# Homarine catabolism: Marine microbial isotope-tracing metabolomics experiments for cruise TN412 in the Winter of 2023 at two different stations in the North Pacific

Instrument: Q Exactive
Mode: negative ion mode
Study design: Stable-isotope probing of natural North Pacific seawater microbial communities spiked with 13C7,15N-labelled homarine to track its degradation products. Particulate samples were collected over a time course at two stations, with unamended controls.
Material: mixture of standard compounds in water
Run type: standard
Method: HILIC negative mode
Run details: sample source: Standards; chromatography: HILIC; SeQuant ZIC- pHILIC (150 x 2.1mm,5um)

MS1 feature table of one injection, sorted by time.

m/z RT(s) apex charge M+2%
140.046 31 5.3e4 - -
109.051 31 3.9e4 - -
123.019 31 3.9e4 - -
824.725 32 9.0e4 - -
158.071 32 4.5e4 - -
90.970 32 4.3e4 - -
272.019 33 7.3e4 - -
685.775 33 4.5e4 - -
112.984 33 3.9e4 - -
117.045 35 5.0e4 - -
61.004 37 7.3e4 - -
71.013 38 5.5e4 - -
163.963 38 5.0e4 - -
401.370 38 4.4e4 - -
473.283 39 5.6e4 - -
212.238 40 4.5e4 - -
771.742 40 3.7e4 - -
61.028 40 3.9e4 - -
250.037 41 5.0e4 - -
337.906 41 4.4e4 - -
61.001 44 3.2e5 - -
99.925 44 3.9e4 - -
151.039 45 4.5e4 - -
191.093 45 4.1e4 - -
94.040 47 4.0e4 - -
116.034 48 5.2e4 - -
110.024 48 4.2e4 - -
61.115 49 1.7e5 - -
90.970 49 4.7e4 - -
85.039 51 4.8e4 - -
96.976 51 4.6e4 - -
115.039 51 4.4e4 - -
214.081 52 1.2e5 - -
124.000 52 4.2e4 - -
116.933 52 4.0e4 - -
85.998 53 3.9e4 - -
196.062 55 4.8e4 - -
128.034 55 3.8e4 - -
201.089 55 3.6e4 - -
61.001 56 2.8e5 - -
95.975 56 4.8e4 - -
212.018 56 3.8e4 - -
148.062 57 6.9e4 - -
112.998 57 5.1e4 - -
99.925 57 4.8e4 - -
203.093 57 4.2e4 - -
115.050 57 3.8e4 - -
80.011 58 4.2e5 - -
61.017 58 2.8e5 - -
137.046 58 4.9e4 - -
199.073 58 3.8e4 - -
61.043 58 3.7e4 - -
100.003 58 3.6e4 - -
121.059 61 3.7e4 - -
377.983 62 4.8e4 - -
112.039 62 4.4e4 - -
283.637 62 4.0e4 - -
107.043 63 4.3e5 - -
212.235 64 4.8e4 - -
63.991 64 3.9e4 - -
471.943 65 1.5e5 - -
239.105 65 4.0e4 - -
80.011 65 3.6e5 - -
300.979 65 1.0e5 - -
157.011 65 3.9e4 - -
112.051 67 4.2e4 - -
87.019 67 3.8e4 - -
116.933 67 3.7e4 - -
227.105 67 3.6e4 - -
212.132 67 4.5e4 - -
124.000 67 3.7e4 - -
107.024 68 1.8e5 - -
311.168 68 4.0e4 - -
187.073 68 3.7e4 - -
61.001 69 3.9e5 - -
189.089 69 3.6e4 - -
125.071 71 3.9e4 - -
82.960 73 4.2e4 - -
90.009 74 2.0e5 - -
85.039 74 3.6e4 - -
61.036 75 7.4e4 - -
108.038 75 5.6e4 - -
212.236 75 4.8e4 - -
148.112 75 4.3e4 - -
128.034 75 3.6e4 - -
170.996 76 5.4e4 - -
238.127 77 5.2e4 - -
112.984 77 4.0e4 - -
155.035 77 3.9e4 - -
61.998 78 1.1e5 - -
298.943 79 2.6e5 - -
205.159 80 1.4e5 - -
214.082 80 1.3e5 - -
250.036 80 5.2e4 - -
545.102 80 1.0e5 - -
290.140 80 9.3e4 - -
239.067 80 8.0e4 - -
227.104 80 3.9e4 - -
61.115 82 1.6e5 - -
133.040 82 1.4e5 - -
